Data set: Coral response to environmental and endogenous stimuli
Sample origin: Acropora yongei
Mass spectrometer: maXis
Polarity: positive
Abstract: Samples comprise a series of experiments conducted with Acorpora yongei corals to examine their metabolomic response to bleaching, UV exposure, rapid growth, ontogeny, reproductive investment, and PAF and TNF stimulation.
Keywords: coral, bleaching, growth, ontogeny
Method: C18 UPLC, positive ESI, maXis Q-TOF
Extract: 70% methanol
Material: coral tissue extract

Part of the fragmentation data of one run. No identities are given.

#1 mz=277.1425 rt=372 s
(98.977, 22); (105.071, 16); (106.075, 16); (107.085, 20); (111.024, 21); (122.036, 19); (131.001, 100); (135.113, 16); (147.029, 37); (149.013, 58); (156.035, 96); (158.033, 19); (158.998, 17); (163.155, 16); (165.039, 16); (166.942, 16); (170.997, 16); (173.013, 27); (177.102, 22); (179.001, 16); (184.939, 17); (186.018, 16); (191.022, 30); (191.057, 17); (193.167, 16); (199.910, 16); (203.020, 17); (205.118, 19); (217.039, 33); (227.026, 16); (233.038, 24); (236.928, 16); (240.939, 17); (246.957, 19); (251.050, 17); (253.949, 16)

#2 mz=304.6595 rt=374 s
(104.107, 92); (112.990, 30); (118.923, 14); (121.013, 14); (136.932, 41); (154.940, 31); (158.040, 42); (162.949, 37); (166.065, 16); (167.055, 16); (180.961, 22); (181.162, 14); (184.074, 100); (192.963, 30); (198.966, 15); (210.970, 24); (228.985, 24); (244.020, 14); (246.991, 20); (247.084, 16); (247.107, 17); (247.171, 14); (258.041, 24); (258.917, 16); (262.927, 28); (270.918, 18); (274.144, 14); (280.942, 17); (287.120, 14); (296.146, 17)

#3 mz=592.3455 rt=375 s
(104.107, 48); (105.116, 11); (129.986, 11); (146.979, 32); (159.119, 16); (161.136, 10); (175.114, 12); (184.074, 11); (207.996, 10); (235.085, 11); (235.106, 13); (242.295, 12); (261.969, 13); (275.045, 13); (291.037, 11); (330.175, 11); (360.656, 12); (369.199, 12); (371.892, 14); (387.285, 36); (409.268, 12); (414.841, 10); (419.948, 12); (427.282, 10); (430.325, 10); (473.248, 11); (474.349, 11); (474.470, 14); (489.253, 10); (503.286, 11); (507.250, 36); (508.263, 29); (531.241, 11); (533.265, 100); (534.269, 40); (535.278, 18)

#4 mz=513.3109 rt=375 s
(104.104, 11); (121.094, 9); (132.100, 12); (135.118, 7); (184.076, 11); (216.980, 10); (236.096, 8); (281.235, 7); (285.083, 7); (291.156, 7); (293.047, 11); (301.879, 10); (311.178, 12); (313.278, 8); (314.282, 9); (336.873, 9); (338.153, 8); (345.157, 11); (352.173, 15); (353.204, 8); (398.797, 12); (425.053, 12); (429.916, 10); (431.197, 14); (431.304, 9); (434.828, 9); (437.204, 9); (447.953, 15); (449.209, 8); (453.271, 10); (453.356, 8); (466.209, 9); (475.121, 7); (478.310, 8); (478.345, 8); (513.305, 100)

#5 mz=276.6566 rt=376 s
(104.108, 51); (109.103, 60); (112.989, 59); (113.994, 58); (119.923, 60); (131.004, 51); (149.031, 60); (154.947, 58); (165.029, 58); (167.048, 59); (170.946, 70); (173.068, 59); (177.959, 62); (178.903, 48); (184.075, 100); (185.902, 63); (192.966, 45); (193.090, 46); (194.936, 49); (195.056, 61); (198.978, 50); (210.949, 52); (210.971, 51); (216.887, 70); (222.910, 60); (223.903, 50); (226.951, 49); (228.976, 61); (230.929, 53); (231.927, 50); (238.915, 58); (241.936, 68); (248.938, 53); (249.950, 61); (266.953, 47); (271.922, 55)

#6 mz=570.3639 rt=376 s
(104.108, 62); (120.961, 10); (146.983, 9); (171.121, 12); (173.131, 9); (184.075, 100); (185.076, 21); (186.016, 12); (217.159, 14); (269.175, 12); (272.920, 15); (293.058, 9); (305.215, 9); (319.213, 11); (322.868, 12); (333.042, 13); (359.215, 10); (363.292, 16); (375.297, 9); (381.223, 9); (387.054, 10); (387.291, 17); (421.671, 13); (466.244, 9); (475.815, 11); (482.245, 9); (509.275, 21); (510.275, 18); (511.196, 12); (544.762, 9); (550.878, 10); (552.350, 10); (552.381, 16); (568.334, 9); (568.405, 10); (570.357, 18)

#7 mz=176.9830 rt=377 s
(96.966, 16); (101.952, 30); (107.940, 17); (116.063, 9); (120.953, 13); (121.075, 18); (122.949, 78); (123.954, 14); (129.071, 14); (134.942, 22); (138.953, 12); (138.968, 36); (139.949, 23); (140.100, 6); (140.960, 62); (141.963, 26); (145.074, 19); (146.096, 19); (150.959, 28); (151.951, 8); (156.971, 20); (157.961, 16); (158.969, 61); (159.091, 9); (160.104, 13); (160.973, 23); (161.958, 21); (166.947, 21); (169.019, 16); (174.977, 20); (176.982, 100)

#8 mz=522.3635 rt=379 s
(104.110, 7); (163.018, 8); (184.073, 100); (185.076, 18); (209.013, 5); (233.157, 5); (258.079, 6); (258.111, 6); (303.024, 7); (313.158, 7); (331.394, 6); (339.284, 7); (339.857, 7); (340.984, 5); (341.079, 9); (351.325, 6); (363.792, 5); (366.176, 5); (372.836, 7); (378.859, 7); (386.200, 5); (398.137, 7); (398.928, 9); (407.379, 7); (418.839, 8); (424.474, 10); (435.197, 7); (442.782, 5); (445.164, 7); (449.099, 7); (460.263, 5); (461.037, 8); (466.836, 6); (474.816, 6); (509.909, 5); (513.127, 6)

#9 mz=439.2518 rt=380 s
(119.090, 8); (137.131, 10); (162.929, 9); (173.018, 11); (179.022, 9); (193.007, 11); (194.994, 8); (203.046, 8); (218.919, 8); (233.084, 8); (241.898, 8); (250.120, 12); (266.279, 11); (273.160, 10); (274.144, 8); (276.138, 9); (278.142, 8); (278.996, 7); (282.973, 9); (294.914, 12); (338.889, 10); (339.024, 7); (339.978, 10); (360.875, 11); (364.263, 9); (367.167, 9); (369.394, 8); (388.225, 8); (398.884, 12); (405.161, 11); (405.241, 11); (409.161, 8); (421.850, 9); (437.184, 11); (437.272, 8); (439.247, 100)

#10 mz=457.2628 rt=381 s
(97.032, 17); (106.073, 15); (133.097, 15); (177.004, 18); (181.156, 13); (195.066, 18); (203.142, 13); (209.076, 27); (222.909, 16); (225.081, 15); (235.087, 17); (237.115, 13); (249.111, 14); (260.071, 13); (279.126, 12); (281.104, 17); (298.888, 16); (301.146, 13); (302.166, 18); (318.143, 18); (331.154, 100); (332.155, 53); (332.192, 15); (333.159, 19); (342.883, 13); (343.875, 16); (357.869, 15); (359.263, 20); (360.872, 16); (385.075, 17); (397.078, 13); (399.079, 14); (405.160, 15); (416.094, 19); (417.234, 16); (424.249, 15)

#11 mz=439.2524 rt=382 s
(98.985, 3); (116.997, 2); (119.915, 2); (125.002, 2); (136.012, 2); (142.027, 3); (154.939, 3); (155.012, 8); (156.010, 2); (229.091, 2); (243.136, 5); (256.152, 2); (257.137, 2); (263.091, 2); (266.286, 100); (266.862, 2); (267.288, 23); (268.286, 3); (273.139, 2); (274.135, 2); (279.266, 2); (281.215, 2); (284.294, 21); (285.299, 5); (302.154, 2); (346.260, 2); (364.263, 5); (365.268, 3); (370.202, 2); (379.061, 2); (380.077, 2); (400.019, 2); (420.164, 2); (420.277, 3); (420.309, 2); (437.206, 2)

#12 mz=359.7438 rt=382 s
(104.107, 59); (112.989, 28); (121.094, 29); (154.946, 55); (158.035, 29); (192.962, 35); (193.961, 29); (200.113, 33); (231.986, 28); (257.143, 29); (260.775, 31); (260.798, 27); (261.158, 49); (263.159, 37); (264.989, 32); (265.923, 28); (269.759, 45); (269.858, 31); (270.163, 100); (271.169, 28); (272.877, 32); (273.110, 67); (274.132, 39); (286.893, 27); (293.088, 35); (295.198, 29); (296.064, 54); (299.154, 33); (319.101, 39); (319.668, 34); (322.157, 33); (325.922, 28); (330.884, 29); (339.652, 35)

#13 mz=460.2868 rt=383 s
(115.908, 4); (120.965, 6); (146.000, 7); (156.037, 4); (169.047, 4); (172.956, 4); (176.993, 81); (177.994, 6); (179.001, 5); (180.956, 4); (195.007, 9); (210.969, 4); (236.907, 5); (253.157, 4); (261.943, 4); (264.905, 6); (266.288, 4); (270.146, 5); (275.094, 5); (290.935, 8); (308.907, 5); (311.962, 4); (325.121, 4); (335.111, 5); (337.274, 13); (338.279, 4); (348.325, 5); (362.962, 4); (369.050, 5); (399.226, 12); (402.222, 4); (417.239, 100); (418.245, 15); (419.238, 6); (430.114, 4); (443.273, 5)

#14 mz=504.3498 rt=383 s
(98.983, 3); (104.108, 28); (105.110, 3); (117.983, 3); (140.144, 3); (146.983, 9); (204.006, 4); (218.983, 4); (224.010, 3); (230.016, 3); (234.070, 4); (236.996, 4); (240.995, 2); (261.109, 3); (302.218, 3); (314.057, 2); (318.147, 3); (335.148, 2); (401.225, 3); (401.245, 3); (404.861, 3); (417.964, 3); (427.218, 3); (435.356, 3); (437.220, 3); (438.830, 3); (445.268, 100); (445.817, 3); (446.273, 32); (447.216, 3); (447.275, 3); (451.248, 3); (469.856, 2); (473.348, 2); (479.268, 3); (496.233, 3)

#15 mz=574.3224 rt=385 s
(91.056, 5); (93.073, 3); (95.084, 4); (98.983, 3); (107.087, 4); (108.087, 3); (117.071, 2); (121.099, 5); (123.116, 3); (131.088, 4); (133.097, 5); (134.106, 3); (135.118, 4); (137.139, 3); (145.102, 3); (159.113, 3); (162.105, 3); (173.021, 3); (175.153, 4); (183.114, 3); (184.073, 14); (189.019, 3); (189.169, 3); (191.140, 3); (191.175, 4); (203.180, 4); (235.130, 3); (243.209, 3); (315.266, 5); (389.305, 100); (390.308, 34); (391.309, 5); (392.310, 3); (402.302, 4); (414.849, 3); (445.277, 7)

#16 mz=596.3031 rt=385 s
(120.966, 7); (120.985, 6); (123.115, 6); (146.982, 9); (165.101, 7); (173.134, 11); (184.077, 6); (189.164, 6); (203.143, 5); (207.998, 100); (209.002, 13); (255.048, 6); (264.969, 10); (282.053, 6); (297.939, 6); (327.220, 6); (348.381, 5); (356.158, 6); (363.428, 7); (389.305, 18); (390.306, 15); (391.290, 5); (395.482, 6); (452.221, 6); (468.188, 6); (468.851, 5); (470.184, 5); (475.198, 5); (507.777, 5); (509.266, 10); (513.773, 5); (526.221, 5); (535.282, 6); (536.291, 5); (567.731, 6); (580.784, 6)

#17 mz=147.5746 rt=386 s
(88.011, 7); (97.987, 6); (99.019, 7); (104.046, 6); (104.947, 7); (105.950, 7); (106.005, 8); (107.074, 9); (116.048, 9); (117.073, 5); (118.067, 5); (119.068, 7); (120.082, 15); (120.996, 6); (123.966, 26); (131.066, 3); (131.086, 6); (132.927, 2); (132.996, 7); (133.960, 7); (134.099, 22); (134.847, 2); (134.937, 9); (135.105, 100); (136.015, 2); (139.009, 11); (142.986, 9); (145.981, 9)

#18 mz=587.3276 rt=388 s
(91.058, 7); (125.140, 4); (147.082, 4); (162.021, 5); (184.069, 7); (190.164, 8); (193.101, 7); (231.053, 6); (241.039, 6); (254.911, 5); (276.023, 6); (283.107, 6); (299.126, 7); (318.890, 7); (368.202, 5); (387.160, 7); (399.203, 5); (406.850, 7); (411.855, 5); (413.266, 6); (421.851, 7); (425.267, 7); (451.477, 6); (452.988, 7); (461.820, 7); (473.106, 5); (479.212, 6); (488.845, 4); (499.284, 7); (524.024, 4); (531.237, 6); (539.808, 6); (582.892, 6); (585.393, 4); (585.461, 6); (587.319, 100)

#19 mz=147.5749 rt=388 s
(93.069, 3); (105.954, 10); (108.902, 4); (110.980, 3); (115.968, 7); (117.070, 4); (119.064, 4); (120.082, 4); (121.090, 5); (122.968, 5); (123.965, 9); (124.074, 2); (129.069, 4); (130.966, 5); (133.960, 4); (134.097, 22); (134.123, 3); (134.838, 3); (134.894, 4); (135.105, 100); (142.055, 4); (142.984, 6)

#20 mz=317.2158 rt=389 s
(93.071, 14); (95.086, 29); (105.030, 17); (105.070, 60); (107.049, 30); (117.072, 100); (119.087, 38); (120.088, 25); (121.024, 13); (121.064, 46); (123.087, 14); (128.063, 15); (131.085, 14); (133.062, 16); (133.101, 14); (134.924, 13); (137.096, 12); (143.086, 16); (149.102, 17); (152.964, 17); (154.076, 18); (157.100, 17); (157.913, 12); (161.095, 26); (171.079, 14); (173.131, 16); (179.111, 13); (182.009, 13); (186.102, 15); (189.084, 16); (190.958, 12); (197.098, 16); (209.953, 14); (231.023, 12); (239.934, 13); (288.940, 14)

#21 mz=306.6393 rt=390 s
(104.108, 29); (108.100, 16); (109.103, 26); (112.991, 28); (121.097, 16); (135.116, 27); (136.931, 75); (154.941, 66); (172.951, 26); (180.953, 28); (185.086, 15); (192.958, 88); (194.054, 16); (210.970, 100); (227.131, 17); (228.984, 30); (230.993, 16); (232.066, 17); (232.978, 15); (240.116, 19); (245.906, 17); (246.986, 25); (256.047, 19); (267.123, 16); (269.917, 21)

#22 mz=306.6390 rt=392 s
(95.084, 37); (121.103, 13); (130.108, 15); (136.931, 100); (147.116, 13); (154.942, 30); (157.022, 15); (158.039, 13); (159.115, 13); (163.146, 23); (171.113, 13); (172.036, 14); (173.134, 14); (174.031, 16); (181.948, 14); (184.069, 13); (189.005, 14); (192.959, 39); (200.209, 13); (207.062, 14); (207.951, 13); (210.971, 46); (213.974, 13); (220.061, 14); (220.941, 16); (227.038, 15); (228.980, 31); (232.080, 14); (239.091, 20); (250.949, 16); (254.930, 16); (268.989, 15); (277.111, 30); (288.923, 15); (294.013, 15); (304.117, 19)

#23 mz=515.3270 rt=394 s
(104.108, 2); (185.041, 4); (203.048, 8); (217.083, 4); (219.096, 2); (235.139, 3); (253.106, 3); (256.926, 2); (275.160, 4); (277.138, 3); (327.058, 3); (328.871, 3); (332.207, 4); (332.885, 3); (334.809, 3); (347.212, 2); (348.879, 2); (350.930, 3); (352.868, 2); (373.209, 3); (378.259, 3); (383.865, 3); (386.826, 3); (393.189, 3); (409.201, 2); (417.890, 4); (426.835, 4); (445.450, 3); (448.799, 3); (461.122, 3); (466.832, 3); (495.178, 2); (512.352, 3); (513.321, 4); (513.393, 2); (515.321, 100)

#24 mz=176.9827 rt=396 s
(109.101, 17); (120.921, 11); (122.951, 30); (126.954, 21); (133.071, 11); (134.941, 12); (138.959, 6); (139.968, 14); (140.958, 43); (141.962, 14); (142.956, 15); (150.955, 11); (156.959, 19); (157.913, 5); (158.969, 60); (159.973, 19); (160.964, 13); (162.132, 10); (162.975, 15); (168.964, 28); (174.975, 34); (176.983, 100)

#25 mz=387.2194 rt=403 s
(142.064, 5); (161.095, 6); (171.004, 5); (179.071, 7); (197.185, 5); (202.924, 8); (215.856, 6); (219.822, 6); (240.097, 7); (248.094, 5); (261.106, 6); (263.143, 6); (266.024, 5); (277.957, 5); (288.199, 5); (297.833, 7); (299.131, 8); (299.901, 5); (300.984, 5); (307.838, 7); (314.858, 5); (315.869, 8); (324.327, 100); (325.332, 38); (326.253, 4); (326.336, 12); (328.370, 5); (334.853, 5); (336.786, 5); (342.751, 6); (352.876, 7); (368.905, 7); (369.199, 6); (370.868, 6); (371.877, 4); (385.293, 6)

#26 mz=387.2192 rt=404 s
(98.104, 4); (118.028, 5); (139.002, 4); (155.184, 5); (185.135, 4); (196.763, 5); (204.111, 5); (207.902, 6); (214.053, 5); (232.923, 5); (237.085, 4); (242.859, 5); (250.945, 5); (253.046, 5); (255.124, 5); (258.876, 4); (267.266, 5); (271.130, 5); (275.890, 5); (276.896, 5); (277.118, 7); (283.941, 6); (298.029, 4); (299.130, 23); (300.127, 4); (300.943, 5); (312.848, 7); (312.908, 5); (314.064, 7); (314.840, 5); (324.326, 100); (325.329, 35); (326.335, 11); (328.088, 5); (328.842, 4); (370.877, 8)

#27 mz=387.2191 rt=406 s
(135.081, 8); (152.946, 10); (177.092, 8); (184.947, 5); (190.084, 6); (194.986, 6); (202.060, 7); (211.026, 8); (219.105, 6); (242.204, 6); (266.920, 10); (267.900, 8); (268.297, 9); (276.886, 7); (279.881, 6); (288.899, 11); (289.095, 11); (290.901, 5); (290.925, 6); (292.904, 9); (297.115, 9); (299.125, 22); (310.168, 8); (310.925, 7); (324.326, 100); (324.389, 9); (325.329, 29); (325.871, 8); (333.212, 8); (334.867, 7); (339.868, 8); (343.867, 7); (351.131, 6); (351.862, 6); (353.881, 6); (370.872, 7)

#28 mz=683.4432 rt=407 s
(107.965, 10); (226.948, 10); (295.119, 14); (301.138, 14); (333.180, 10); (357.169, 11); (365.202, 9); (367.373, 7); (369.229, 5); (371.267, 5); (373.240, 9); (375.185, 11); (381.164, 11); (397.241, 12); (408.352, 10); (408.968, 11); (428.205, 5); (439.009, 10); (441.276, 8); (456.276, 13); (472.841, 11); (476.888, 10); (487.182, 9); (492.825, 6); (514.795, 16); (563.414, 11); (569.135, 11); (620.203, 7); (644.013, 7); (661.386, 7); (680.947, 13); (683.435, 100)

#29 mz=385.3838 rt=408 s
(121.101, 14); (128.060, 11); (151.076, 12); (160.079, 13); (178.919, 18); (181.020, 13); (184.015, 12); (193.004, 14); (193.981, 12); (197.134, 21); (198.938, 14); (206.032, 14); (239.062, 15); (245.078, 16); (249.029, 12); (258.146, 15); (269.109, 13); (270.954, 11); (278.109, 15); (294.060, 12); (295.115, 12); (298.850, 27); (300.873, 16); (304.884, 14); (310.922, 16); (320.957, 12); (324.325, 100); (325.330, 30); (327.130, 11); (332.849, 12); (336.880, 13); (343.104, 14); (350.107, 14); (352.214, 13); (357.872, 18); (383.179, 13)

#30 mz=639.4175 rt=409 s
(135.011, 46); (164.074, 43); (184.076, 100); (185.075, 36); (234.926, 35); (249.170, 55); (257.156, 50); (362.234, 33); (362.920, 41); (366.885, 30); (371.156, 25); (387.230, 29); (394.959, 37); (397.241, 27); (416.951, 45); (458.894, 16); (474.804, 36); (522.830, 44); (526.860, 38); (530.796, 45); (537.973, 40); (545.114, 53); (549.369, 25); (552.733, 34); (564.809, 48); (566.778, 21); (574.752, 68); (580.012, 44); (583.204, 34); (583.771, 34); (598.295, 38); (637.354, 48)

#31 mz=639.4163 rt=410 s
(184.068, 14); (191.139, 19); (239.145, 14); (270.315, 13); (273.212, 10); (291.210, 15); (293.221, 16); (301.135, 13); (327.216, 12); (352.938, 14); (366.969, 10); (371.140, 13); (373.240, 17); (375.196, 15); (391.927, 19); (410.881, 12); (420.812, 12); (421.171, 12); (428.860, 17); (439.697, 9); (439.793, 13); (470.865, 11); (473.308, 12); (495.900, 14); (501.179, 12); (508.791, 11); (520.783, 10); (534.994, 18); (576.757, 15); (598.075, 17); (598.518, 14); (603.759, 11); (623.418, 12); (636.295, 18); (637.409, 11); (639.408, 100)

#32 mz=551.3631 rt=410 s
(91.062, 13); (124.997, 11); (184.073, 20); (233.111, 10); (267.164, 8); (270.312, 11); (271.317, 11); (273.146, 13); (301.129, 9); (301.160, 17); (335.045, 10); (347.879, 10); (358.795, 12); (364.282, 14); (367.321, 11); (380.189, 8); (381.385, 9); (382.244, 10); (391.360, 11); (400.818, 9); (409.185, 9); (411.840, 8); (412.861, 8); (424.937, 9); (427.818, 13); (430.799, 10); (436.805, 9); (440.799, 11); (441.284, 9); (454.857, 8); (461.263, 13); (465.244, 14); (500.831, 8); (512.830, 10); (540.047, 9); (551.357, 100)

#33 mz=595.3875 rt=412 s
(107.086, 8); (133.975, 9); (147.113, 16); (208.005, 9); (237.017, 7); (265.161, 9); (280.917, 9); (290.070, 7); (295.122, 5); (301.139, 11); (309.030, 8); (309.142, 9); (309.730, 4); (371.213, 11); (392.858, 11); (397.248, 9); (402.809, 9); (411.241, 7); (416.918, 7); (463.308, 8); (474.808, 7); (475.111, 8); (477.831, 10); (481.322, 8); (487.133, 9); (487.832, 9); (516.781, 9); (528.968, 9); (547.342, 11); (548.823, 9); (554.845, 10); (557.797, 13); (588.135, 6); (595.383, 100)

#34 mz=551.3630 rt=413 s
(170.990, 9); (177.087, 9); (184.073, 24); (185.072, 9); (209.123, 8); (219.117, 6); (229.124, 6); (258.108, 9); (263.162, 4); (302.875, 5); (314.046, 4); (326.892, 6); (352.842, 8); (372.890, 10); (373.244, 9); (373.859, 7); (373.902, 9); (381.809, 12); (388.884, 9); (390.011, 8); (391.116, 3); (392.842, 4); (398.849, 5); (410.833, 5); (417.801, 9); (430.874, 4); (434.040, 7); (444.253, 4); (452.822, 5); (465.238, 4); (466.824, 11); (485.852, 9); (506.298, 4); (506.809, 5); (547.095, 4); (551.355, 100)

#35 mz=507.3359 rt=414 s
(131.095, 9); (158.046, 12); (158.965, 7); (191.142, 10); (226.942, 11); (231.095, 8); (247.189, 6); (284.901, 14); (293.098, 10); (306.851, 7); (307.084, 8); (321.168, 12); (325.868, 11); (331.232, 11); (334.893, 8); (334.925, 8); (336.895, 7); (340.896, 6); (342.868, 5); (360.842, 7); (370.887, 14); (372.890, 12); (377.795, 12); (384.368, 12); (404.857, 14); (442.493, 13); (444.791, 10); (446.265, 6); (453.941, 11); (464.839, 4); (481.073, 9); (486.861, 9); (491.227, 8); (495.209, 10); (507.331, 100)

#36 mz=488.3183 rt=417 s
(120.966, 14); (120.994, 9); (131.034, 10); (135.081, 9); (146.000, 7); (154.939, 7); (176.994, 87); (177.993, 6); (178.993, 9); (195.002, 19); (234.920, 7); (267.164, 7); (268.105, 7); (272.943, 8); (274.926, 8); (282.914, 8); (282.986, 8); (318.879, 7); (332.813, 9); (332.853, 6); (334.823, 9); (339.237, 10); (347.279, 8); (356.868, 7); (361.276, 7); (365.298, 16); (396.261, 8); (404.805, 7); (427.262, 21); (428.261, 11); (440.820, 7); (445.271, 100); (446.275, 16); (447.278, 8); (447.342, 8); (472.300, 7)

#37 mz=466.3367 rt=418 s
(112.119, 3); (125.133, 3); (142.025, 3); (155.010, 8); (181.025, 2); (193.203, 2); (198.052, 3); (210.149, 2); (232.975, 2); (262.014, 3); (268.303, 2); (282.100, 2); (284.921, 2); (294.317, 100); (295.318, 34); (296.325, 3); (297.012, 2); (311.290, 3); (312.325, 27); (313.330, 8); (315.345, 2); (320.904, 2); (325.304, 3); (375.825, 2); (376.848, 3); (392.292, 14); (392.736, 2); (392.807, 2); (393.298, 3); (400.313, 2); (412.853, 2); (420.094, 3); (423.294, 3); (439.856, 2); (448.323, 4); (464.304, 5)

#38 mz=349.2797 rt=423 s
(87.994, 5); (95.086, 8); (107.082, 4); (109.064, 8); (109.101, 4); (119.088, 8); (122.850, 4); (123.080, 17); (123.127, 6); (124.122, 5); (125.131, 6); (133.097, 9); (135.086, 5); (135.123, 5); (137.095, 8); (142.028, 5); (144.934, 4); (149.104, 6); (171.089, 5); (175.143, 5); (179.144, 100); (180.146, 25); (187.141, 4); (193.158, 11); (220.929, 4); (233.044, 5); (235.173, 6); (236.903, 4); (237.103, 5); (267.916, 6); (289.223, 4); (304.272, 4); (307.225, 4); (323.905, 6); (332.273, 4); (349.276, 8)

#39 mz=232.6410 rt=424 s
(125.093, 17); (130.974, 17); (135.053, 15); (137.096, 16); (142.078, 20); (147.122, 15); (152.956, 19); (156.972, 17); (158.927, 21); (168.969, 19); (176.942, 19); (179.143, 17); (184.092, 79); (184.963, 21); (184.993, 17); (185.085, 23); (186.923, 12); (190.944, 15); (191.952, 23); (193.099, 100); (193.134, 16); (193.156, 15); (194.955, 20); (198.941, 16); (200.110, 21); (201.116, 20); (202.108, 23); (205.056, 23); (211.093, 13); (212.121, 25); (212.921, 15); (213.077, 20); (221.131, 81); (221.942, 22); (224.952, 21); (230.949, 26)

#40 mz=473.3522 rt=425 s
(104.997, 20); (109.855, 11); (123.042, 13); (133.057, 24); (133.106, 17); (161.039, 21); (188.051, 13); (189.133, 15); (217.094, 12); (224.964, 17); (269.018, 11); (284.884, 19); (290.911, 9); (292.897, 15); (301.135, 13); (318.082, 18); (346.822, 11); (350.892, 25); (363.860, 9); (368.858, 16); (376.828, 16); (379.211, 22); (381.816, 16); (388.377, 9); (391.844, 15); (393.433, 7); (419.184, 8); (423.248, 13); (450.884, 9); (456.211, 14); (459.260, 6); (464.341, 12); (469.937, 11); (471.262, 8); (471.327, 14); (473.346, 100)
